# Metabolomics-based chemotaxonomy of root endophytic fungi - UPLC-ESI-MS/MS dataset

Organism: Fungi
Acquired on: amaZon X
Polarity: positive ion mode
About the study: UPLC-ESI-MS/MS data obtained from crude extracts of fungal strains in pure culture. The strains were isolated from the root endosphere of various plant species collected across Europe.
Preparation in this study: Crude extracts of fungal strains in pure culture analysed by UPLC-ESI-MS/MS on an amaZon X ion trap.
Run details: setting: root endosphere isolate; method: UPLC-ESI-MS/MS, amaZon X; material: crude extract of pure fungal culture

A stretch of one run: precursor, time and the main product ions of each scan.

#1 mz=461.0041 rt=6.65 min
small (≤ 15 %): [345.1375 417.0866 443.2020]
large (> 15 %): [343.1091 344.0791]

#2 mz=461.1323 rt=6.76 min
small (≤ 15 %): [417.1301]
large (> 15 %): [343.1254 344.1291 345.1128]

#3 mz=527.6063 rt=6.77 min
large (> 15 %): [273.0444 349.0844 411.1298 457.2000 459.2059 495.1727 508.3289 509.2369 510.0426 511.2559]

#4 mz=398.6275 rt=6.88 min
large (> 15 %): [119.0419 145.0967 157.0797 171.0803 197.0936 253.1875 327.2473 328.3290 380.3199 382.2398]

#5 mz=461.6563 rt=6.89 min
small (≤ 15 %): [328.1192 344.0953 346.0046 442.1736 443.1693]
large (> 15 %): [327.1052 343.1156 345.1172]

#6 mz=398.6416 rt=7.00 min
large (> 15 %): [126.0991 253.0565 323.2659 327.2253 357.0801 368.1035 379.1995 380.1973 381.0565 383.2848]

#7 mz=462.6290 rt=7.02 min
small (≤ 15 %): [303.0654 327.1021 344.1284 417.1506 419.2066 445.2404]
large (> 15 %): [343.1533 345.1343 346.1250]

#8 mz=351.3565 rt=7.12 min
small (≤ 15 %): [157.0429 171.0414 175.1352 290.2022 334.1210]
large (> 15 %): [241.1830 259.2137 277.1913 289.2091 333.1661]

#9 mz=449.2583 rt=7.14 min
small (≤ 15 %): [331.1905 363.1783 389.2178 432.2519 433.2167]
large (> 15 %): [304.0735 387.2189 388.2163 405.2223 431.1746]

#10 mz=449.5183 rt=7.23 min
small (≤ 15 %): [269.1495 333.1520 389.2488 406.2034 433.0649]
large (> 15 %): [331.1503 387.2128 388.1963 405.2511 431.2107]

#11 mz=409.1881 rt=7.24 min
large (> 15 %): [161.1021 175.1815 185.0844 203.1451 227.1079 273.1077 291.1541 389.2296 391.1983 392.2055]

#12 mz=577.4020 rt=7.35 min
small (≤ 15 %): [285.0782 439.2134 440.1299 443.2242 533.2373 558.1149 559.1287 560.1454]
large (> 15 %): [441.1719 442.2298]

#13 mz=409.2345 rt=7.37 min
large (> 15 %): [265.1724 267.1003 273.0882 291.0671 339.1251 363.3070 373.1406 389.2187 390.1870 391.2182]

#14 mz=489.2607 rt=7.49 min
small (≤ 15 %): [343.0839 344.1237 346.0921 347.0673 429.1932 469.2435 470.3188 471.0421]
large (> 15 %): [251.0356 345.1145]

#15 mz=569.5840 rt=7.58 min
small (≤ 15 %): [353.2374 354.1751 511.2642]
large (> 15 %): [509.2592 510.2325]

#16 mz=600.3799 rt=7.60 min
small (≤ 15 %): [271.0200 348.1064 349.9916 368.9594 437.1228 532.0609 581.1931]
large (> 15 %): [352.0500 368.0564 436.1154]

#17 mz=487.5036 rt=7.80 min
small (≤ 15 %): [327.0425 443.1394 445.1430 468.2504 469.2316 471.1625]
large (> 15 %): [343.1094 344.1382 345.0893 427.1886]

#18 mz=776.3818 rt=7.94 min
large (> 15 %): [283.0371 389.0929 398.1537 399.1248 407.1424 740.1735 756.2690 757.2864 758.2189 759.2888]

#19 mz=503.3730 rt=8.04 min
small (≤ 15 %): [345.1252 443.1595 444.1907]
large (> 15 %): [343.1108 344.1439]

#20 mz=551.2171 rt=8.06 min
large (> 15 %): [387.3319 397.1309 415.1696 416.1337 433.1576 451.1751 531.2071 532.2656 533.2084 534.2457]

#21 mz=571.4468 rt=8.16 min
small (≤ 15 %): [167.0543 350.0723 394.0750 428.1817 445.1623 528.1359]
large (> 15 %): [349.0740 393.0453 427.1422 527.1520]

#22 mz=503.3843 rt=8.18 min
small (≤ 15 %): [285.1246 345.1422 359.1112 425.2362 459.1877 485.1800 487.1544]
large (> 15 %): [343.1030 344.0976 443.2129]

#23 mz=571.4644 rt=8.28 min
large (> 15 %): [349.0987 383.2031 385.2004 393.1106 409.1342 427.1464 453.1140 455.1322 527.1519 553.1217]

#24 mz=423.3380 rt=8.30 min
large (> 15 %): [223.0581 259.1167 305.0759 324.2050 387.2851 403.2359 404.0522 405.2894 406.2710 407.2294]

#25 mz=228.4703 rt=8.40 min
large (> 15 %): [121.0522 123.1156 126.9907 133.1155 143.0223 157.9279 172.2078 176.1768 191.1159 201.0533]

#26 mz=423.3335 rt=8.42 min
large (> 15 %): [211.0615 259.1882 267.1348 272.0455 305.1109 364.0689 387.2273 403.1866 404.2616 405.2236]

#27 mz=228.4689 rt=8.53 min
small (≤ 15 %): [109.0218 115.8659 127.0527 149.1157 186.8656 193.1782]
large (> 15 %): [185.0529 191.1622 192.1541 209.1190]

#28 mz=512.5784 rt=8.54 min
small (≤ 15 %): [236.1185 496.2744]
large (> 15 %): [494.3025 495.3060]

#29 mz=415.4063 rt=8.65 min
small (≤ 15 %): [127.0139 133.0583 151.0577 247.0894 277.0846 279.0710 397.1928 398.1568]
large (> 15 %): [119.1134 295.0426]

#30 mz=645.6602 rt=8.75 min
small (≤ 15 %): [353.1819 354.1498 511.3038]
large (> 15 %): [509.2832 510.2664]

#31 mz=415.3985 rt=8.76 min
small (≤ 15 %): [120.0969 133.1221 247.0195 257.1466 277.1237 279.0483 309.1930]
large (> 15 %): [119.1043 295.0709 397.1775]

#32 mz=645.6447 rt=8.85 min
small (≤ 15 %): [353.1982 354.2365 511.2505]
large (> 15 %): [509.2614 510.2806]

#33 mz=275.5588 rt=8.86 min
small (≤ 15 %): [159.1088 163.1133 205.1048 239.1151 247.1501]
large (> 15 %): [173.1032 187.1131 188.1175 229.1640 257.1391]

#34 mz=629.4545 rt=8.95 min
small (≤ 15 %): [503.1789 569.1655 586.1738]
large (> 15 %): [281.1120 425.2169 441.2037 442.2084 469.1525 470.1454 585.1694]

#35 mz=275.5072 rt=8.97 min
small (≤ 15 %): [131.1323 145.1405 147.1370 159.1124 239.1355 247.1716]
large (> 15 %): [173.1121 187.1497 229.1692 257.1450]

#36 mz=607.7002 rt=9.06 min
small (≤ 15 %): [241.1724 296.1987 435.1782]
large (> 15 %): [185.1073 277.1650 278.1432 295.1359 571.4189 589.3506 590.3925]

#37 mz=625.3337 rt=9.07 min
large (> 15 %): [277.1866 293.1132 295.2347 313.2751 431.1888 449.2481 589.4440 607.3290 607.5762 608.2850]

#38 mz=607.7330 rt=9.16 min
large (> 15 %): [259.1666 277.1492 295.1616 419.2014 571.2660 588.0909 588.3065 589.1506 589.3811 590.1381]

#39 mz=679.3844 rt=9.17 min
large (> 15 %): [349.1151 366.1511 367.1277 368.1252 524.1395 525.1526 567.2362 621.3297 660.2441 661.2163]

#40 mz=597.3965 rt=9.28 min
small (≤ 15 %): [554.0439]
large (> 15 %): [401.1286 409.1762 410.1674 453.1459 454.1929 553.1726 555.0274 578.2482 579.2468]

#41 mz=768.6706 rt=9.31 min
small (≤ 15 %): [474.1138 564.0716 749.1223 750.2582 751.3373]
large (> 15 %): [514.1566 515.1176 561.0607 562.1061 563.0857]

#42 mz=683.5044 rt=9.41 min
small (≤ 15 %): [350.1035]
large (> 15 %): [369.0540 371.1220 385.0206 398.1367 522.2511 527.1576 528.1487 556.1812 664.2278]

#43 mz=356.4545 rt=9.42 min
large (> 15 %): [142.1631 148.9919 184.1158 233.2200 243.1570 261.1979 278.2236 279.1600 296.3058 338.1999]

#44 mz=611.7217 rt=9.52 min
small (≤ 15 %): [280.1556 575.3826 594.3481]
large (> 15 %): [183.1476 233.2312 243.1852 261.2031 279.1814 297.1816 593.3967]

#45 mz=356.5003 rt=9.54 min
large (> 15 %): [140.1395 142.1697 183.1443 184.1392 233.2127 261.1931 278.2449 279.2173 296.2273 338.2164]

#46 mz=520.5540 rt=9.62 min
small (≤ 15 %): [185.0248]
large (> 15 %): [184.0545 502.3003 503.2745]

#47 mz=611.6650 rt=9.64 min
large (> 15 %): [183.1225 279.2265 280.1747 297.2261 425.3440 443.1516 453.1131 542.2793 579.0779 593.3776]

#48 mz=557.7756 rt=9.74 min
small (≤ 15 %): [331.2915]
large (> 15 %): [397.3424 415.3214 437.3234 503.3927 504.4502 521.3788 522.3942 539.3645 540.3868]

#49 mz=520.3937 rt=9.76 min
small (≤ 15 %): [185.0623 415.2361 432.2166 459.2168 500.3700 504.3087]
large (> 15 %): [184.0353 431.2458 502.3243 503.2934]

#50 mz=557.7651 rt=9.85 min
large (> 15 %): [337.1165 371.2055 415.1534 512.1702 513.3339 521.3845 538.1536 539.2799 540.2506 541.2983]

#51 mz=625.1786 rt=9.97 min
small (≤ 15 %): [350.1428 512.2856 606.4038]
large (> 15 %): [349.1545 393.1370 419.1689 469.1142 480.2952 498.3330 607.2504]

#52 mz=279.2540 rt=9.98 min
large (> 15 %): [109.0805 123.1192 149.1553 159.0486 161.1125 163.0992 173.1171 195.1104 243.1715 261.1727]

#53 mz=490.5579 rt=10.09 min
small (≤ 15 %): [256.0685 274.0941 292.1149 436.2526 437.2276 456.2612]
large (> 15 %): [454.2935 455.2928 472.2385 473.2408]

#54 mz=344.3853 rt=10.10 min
small (≤ 15 %): [184.1402 245.0747 301.1875 326.2142]
large (> 15 %): [102.1351 120.1047 163.0482 186.1477 240.2180 300.3553]

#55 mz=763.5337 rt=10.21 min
small (≤ 15 %): [423.1989 441.1250 491.0867 519.2092 563.1575 617.1643 692.2375]
large (> 15 %): [691.2170 719.2906 720.2741]

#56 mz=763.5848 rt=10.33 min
large (> 15 %): [423.1630 643.4300 665.1465 691.2999 719.2824 720.2817 726.2475 743.2316 744.3798 745.3354]

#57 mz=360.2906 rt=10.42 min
small (≤ 15 %): [170.0652 175.1447 177.2228 186.0515 205.1354 288.1429 333.1852]
large (> 15 %): [332.1657 342.1866 343.1429]

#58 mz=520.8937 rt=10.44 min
small (≤ 15 %): [391.1161 417.2732 434.2934 461.1967 501.2675 502.4218 505.2759]
large (> 15 %): [184.0724 433.2647 504.2959]

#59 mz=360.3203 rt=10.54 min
small (≤ 15 %): [156.0230 170.0362 177.1221 186.0372 324.3478 333.1793]
large (> 15 %): [175.1350 332.1563 342.1579 343.1934]

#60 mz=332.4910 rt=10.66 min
small (≤ 15 %): [192.1568 231.1966 241.2971 312.2213 313.2029 330.3512]
large (> 15 %): [240.2496]

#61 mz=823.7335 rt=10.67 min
large (> 15 %): [423.1757 477.2326 569.1735 623.2269 624.2222 677.3024 695.2712 751.2747 769.2758 770.3248]

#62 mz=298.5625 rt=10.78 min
small (≤ 15 %): [161.0841]
large (> 15 %): [137.0508 155.1468 165.1780 183.1206 195.1469 205.1780 261.1928 263.1157 279.1177]

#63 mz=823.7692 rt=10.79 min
large (> 15 %): [384.1245 569.1794 623.2245 624.2001 661.2422 677.2857 751.3049 769.3074 805.3673 806.4395]

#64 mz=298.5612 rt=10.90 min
small (≤ 15 %): [109.1369 170.9957 235.0512 237.1603]
large (> 15 %): [121.1039 183.0428 212.1781 268.2408 279.2038 280.3027]

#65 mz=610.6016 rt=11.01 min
small (≤ 15 %): [481.3354 500.3368]
large (> 15 %): [480.3694 498.3616 499.2999]

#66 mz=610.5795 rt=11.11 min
small (≤ 15 %): [482.4043 500.1711 500.3952 593.2554]
large (> 15 %): [480.3649 481.3288 498.3642 499.3215]

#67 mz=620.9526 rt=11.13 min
small (≤ 15 %): [307.1244 501.4000 539.2510 540.3092 585.2958]
large (> 15 %): [499.3509 500.3601 619.2810]

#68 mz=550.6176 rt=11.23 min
small (≤ 15 %): [237.0713 238.0779 272.0707 448.3053 504.3339 532.3193]
large (> 15 %): [236.0727 294.0630]

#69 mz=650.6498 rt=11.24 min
small (≤ 15 %): [238.0105 272.1306 435.3660 548.2482 604.4006 631.3719 632.3386 634.1349]
large (> 15 %): [236.0551 294.0562]

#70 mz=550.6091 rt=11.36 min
small (≤ 15 %): [238.0631 293.0296 404.1603 504.3242 531.1652]
large (> 15 %): [222.1414 236.0616 237.0625 294.0679 533.1902]

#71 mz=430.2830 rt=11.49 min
small (≤ 15 %): [146.0415 173.9928 368.2466 410.3007 411.2878 412.2394 413.1985]
large (> 15 %): [311.2844 312.3145 319.1475]

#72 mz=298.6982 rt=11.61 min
large (> 15 %): [153.1708 183.1401 219.0531 226.9280 245.1748 263.1182 263.2739 268.2457 279.1141 281.2000]

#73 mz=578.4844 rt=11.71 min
small (≤ 15 %): [264.0804 405.2955 534.3310 550.3806 551.4420 552.2726 561.2584]
large (> 15 %): [532.3561 533.3205 551.2936]

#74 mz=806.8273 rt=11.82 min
small (≤ 15 %): [266.0898 284.0303 545.3016 546.2076 647.1690]
large (> 15 %): [384.1366 385.1733 545.1650 645.2346 646.2592]

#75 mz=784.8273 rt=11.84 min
small (≤ 15 %): [623.3103 756.0939 756.4361]
large (> 15 %): [234.0554 244.0830 262.1277 263.0721 362.1529 523.1907 541.1198]

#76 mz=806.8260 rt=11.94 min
small (≤ 15 %): [266.0785 386.1373 402.1715 546.1844 647.2848]
large (> 15 %): [384.1191 385.1426 545.2040 645.2241 646.2344]

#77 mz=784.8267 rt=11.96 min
small (≤ 15 %): [234.1608 245.0937 263.1408 362.1248 495.2292 756.3372]
large (> 15 %): [244.1067 262.1152 523.1701 541.1757]

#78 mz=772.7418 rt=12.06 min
large (> 15 %): [266.0759 350.1540 384.1424 385.1328 511.2316 545.2164 611.2453 612.2260 645.2159 646.2228]

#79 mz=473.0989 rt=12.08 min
small (≤ 15 %): [254.2122 357.2317 425.3171 428.2665]
large (> 15 %): [437.3275 438.2845 453.2927 454.3261 455.3264 456.2625]

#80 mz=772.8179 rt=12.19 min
large (> 15 %): [350.1700 384.1143 385.1167 511.2383 611.2253 612.2584 645.2272 752.3488 753.5116 754.4879]

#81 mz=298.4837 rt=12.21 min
large (> 15 %): [173.0164 201.1472 227.2066 254.2111 257.0842 261.0847 265.1312 278.0871 279.1349 288.2722]

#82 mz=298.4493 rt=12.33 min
large (> 15 %): [177.0845 186.0528 198.1604 199.0160 215.1648 255.2354 256.9754 270.1780 278.1159 279.2254]

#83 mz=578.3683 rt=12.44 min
small (≤ 15 %): [237.0098 238.0622 532.1845 558.5215 560.2859 561.3415 562.2651 576.3832]
large (> 15 %): [236.0887 294.0825]

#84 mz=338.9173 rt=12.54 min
large (> 15 %): [121.0939 170.9091 184.9750 186.9968 211.0270 224.9757 226.9568 238.9889 241.0224 265.2549]

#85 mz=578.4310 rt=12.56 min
large (> 15 %): [199.1030 236.0398 237.0776 299.0632 466.2581 493.2223 517.2643 559.3340 561.2887 562.3981]

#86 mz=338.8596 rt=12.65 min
large (> 15 %): [135.1150 184.9737 198.8996 224.9577 226.9995 236.9891 238.9731 247.1032 253.0530 265.2660]

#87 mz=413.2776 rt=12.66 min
small (≤ 15 %): [232.9973 244.9286 258.9906 269.1790 272.9950 287.0662 301.0928 337.1548]
large (> 15 %): [393.2434 394.2830]

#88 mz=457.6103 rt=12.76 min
small (≤ 15 %): [213.1781 438.3013]
large (> 15 %): [212.2518 366.4061 367.4091]

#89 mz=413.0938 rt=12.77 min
small (≤ 15 %): [157.1499 245.1282 271.1023 285.1732 327.1926 341.1613 396.3619]
large (> 15 %): [393.2869 394.2430 395.2847]

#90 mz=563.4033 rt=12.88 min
large (> 15 %): [181.0617 195.0360 225.0726 272.0944 273.1545 315.2328 316.2129 331.2151 445.2125 459.2596]

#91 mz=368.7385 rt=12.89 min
large (> 15 %): [189.2355 202.9592 215.0061 255.1151 284.9459 311.0331 322.2192 324.3767 327.0367 352.1202]

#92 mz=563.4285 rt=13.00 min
large (> 15 %): [181.0107 195.0322 225.0146 315.1992 331.1733 401.2245 417.2139 445.2549 459.2640 561.3970]

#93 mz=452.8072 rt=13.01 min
small (≤ 15 %): [172.2167 295.1384 325.1125 432.3943 433.2066]
large (> 15 %): [309.1432 312.3654 313.3693 411.1864 413.2013]

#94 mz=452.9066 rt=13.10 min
small (≤ 15 %): [172.2155 325.1410 431.6984 433.3232]
large (> 15 %): [309.1291 310.3443 312.3577 313.3190 411.2179 413.1888]

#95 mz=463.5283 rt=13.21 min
small (≤ 15 %): [357.3158 379.4610 420.2529 427.3553 444.2220 447.3461]
large (> 15 %): [355.1505 356.2303 445.2493 446.2234]

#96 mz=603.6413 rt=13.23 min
small (≤ 15 %): [239.0646 484.4982 485.4693 499.2914 524.2860 586.5425 587.2954]
large (> 15 %): [483.3434 484.3307 523.3278]

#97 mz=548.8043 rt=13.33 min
small (≤ 15 %): [282.2445 293.2095 294.2315 301.2676 309.1760 419.2656 530.4758 531.3195]
large (> 15 %): [292.2433 300.2637]

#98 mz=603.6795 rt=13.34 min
small (≤ 15 %): [380.2382 499.3055 524.2937 584.2542 585.2766 586.3130 587.3960]
large (> 15 %): [483.3276 484.2970 523.3006]

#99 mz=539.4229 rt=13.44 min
small (≤ 15 %): [361.2845 435.0313]
large (> 15 %): [151.0631 181.0152 195.0254 239.0092 291.1844 307.1738 377.2361 435.2471]

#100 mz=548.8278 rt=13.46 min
small (≤ 15 %): [293.3073]
large (> 15 %): [282.2482 292.2386 294.2543 300.2830 309.2731 331.2262 419.2522 529.3652 530.4907]
